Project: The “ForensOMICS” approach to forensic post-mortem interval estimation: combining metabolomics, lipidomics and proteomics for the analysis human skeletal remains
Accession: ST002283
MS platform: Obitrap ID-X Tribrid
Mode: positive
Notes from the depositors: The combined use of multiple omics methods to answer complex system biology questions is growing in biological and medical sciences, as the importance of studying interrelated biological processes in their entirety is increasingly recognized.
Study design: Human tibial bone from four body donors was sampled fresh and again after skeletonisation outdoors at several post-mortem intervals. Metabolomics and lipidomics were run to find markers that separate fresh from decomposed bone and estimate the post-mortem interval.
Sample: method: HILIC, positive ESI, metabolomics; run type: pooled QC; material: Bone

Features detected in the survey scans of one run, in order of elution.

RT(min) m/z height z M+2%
6.15 256.129 2.1e5 - -
6.15 228.170 5.3e4 - -
6.16 406.170 7.2e4 - -
6.16 426.235 5.2e4 - -
6.18 239.102 1.4e5 - -
6.18 384.188 1.3e5 1 -
6.18 131.094 1.3e5 - -
6.18 149.128 1.1e5 - -
6.18 423.275 7.4e4 - -
6.18 201.098 7.0e4 - -
6.20 196.069 8.7e4 - -
6.24 293.122 1.4e5 - -
6.26 271.140 9.8e4 - -
6.26 198.160 7.6e4 - -
6.27 254.113 1.1e5 - -
6.27 218.133 9.2e4 - -
6.27 187.155 6.0e4 - -
6.27 822.573 6.0e4 - -
6.30 126.055 4.0e5 - -
6.30 104.107 2.3e5 - -
6.30 258.144 1.2e5 - -
6.30 651.120 5.2e4 - -
6.31 155.054 2.0e5 - -
6.31 401.262 6.8e4 - -
6.31 597.046 6.4e4 - -
6.34 643.405 3.8e5 2 -
6.34 709.444 3.4e5 2 -
6.34 731.457 3.3e5 2 -
6.34 665.418 3.1e5 1 -
6.34 687.431 3.0e5 2 -
6.34 682.497 2.9e5 - -
6.34 813.572 2.8e5 1 -
6.34 564.358 2.8e5 1 -
6.34 523.001 2.7e5 3 -
6.34 753.471 2.6e5 2 -
6.34 599.379 2.5e5 2 -
6.34 508.325 2.5e5 3 -
6.34 608.384 2.4e5 1 -
6.34 621.392 2.4e5 1 -
6.34 756.032 2.3e5 2 -
6.34 493.650 2.3e5 3 -
6.34 563.402 2.3e5 - -
6.34 326.378 2.3e5 1 -
6.34 775.483 2.2e5 2 -
6.34 835.585 2.2e5 2 -
6.34 797.497 2.2e5 2 -
6.34 557.914 2.1e5 - -
6.34 567.027 2.1e5 3 -
6.34 577.366 1.9e5 2 -
6.34 652.411 1.7e5 1 -
6.34 327.201 1.7e5 - -
6.34 578.078 1.7e5 - -
6.34 778.045 1.7e5 2 -
6.34 857.597 1.6e5 - -
6.34 696.437 1.6e5 1 -
6.34 596.712 1.6e5 - -
6.34 799.556 1.5e5 2 -
6.34 819.510 1.5e5 2 -
6.34 511.327 1.4e5 - -
6.34 841.522 1.4e5 2 -
6.34 611.052 1.3e5 - -
6.34 483.376 1.3e5 2 -
6.34 538.345 1.3e5 - -
6.34 533.340 1.3e5 2 -
6.34 625.728 1.2e5 3 -
6.34 555.353 1.2e5 - -
6.34 607.095 1.2e5 3 -
6.34 423.275 1.1e5 2 -
6.34 528.406 1.1e5 - -
6.34 879.611 1.1e5 2 -
6.34 863.535 1.1e5 2 -
6.34 479.309 1.1e5 - -
6.34 772.613 1.1e5 1 -
6.34 920.686 1.0e5 - -
6.34 467.301 1.0e5 - -
6.34 192.138 9.9e4 - -
6.34 721.506 9.7e4 1 -
6.34 844.084 9.7e4 - -
6.34 508.456 9.7e4 - -
6.34 740.463 9.6e4 - -
6.34 655.080 9.4e4 3 -
6.34 949.721 8.8e4 - -
6.34 165.102 8.8e4 - -
6.34 821.569 8.4e4 - -
6.34 305.157 8.3e4 - -
6.34 861.669 8.2e4 - -
6.34 700.556 8.2e4 - -
6.34 640.403 8.2e4 3 -
6.34 929.574 8.0e4 - -
6.34 568.734 7.8e4 - -
6.34 445.288 7.5e4 2 -
6.34 570.457 7.5e4 - -
6.34 125.071 7.2e4 - -
6.34 886.050 7.2e4 - -
6.34 866.097 7.1e4 - -
6.34 656.530 7.1e4 - -
6.34 345.231 7.0e4 - -
6.34 464.299 6.8e4 - -
6.34 646.968 6.7e4 - -
6.34 408.369 6.7e4 - -
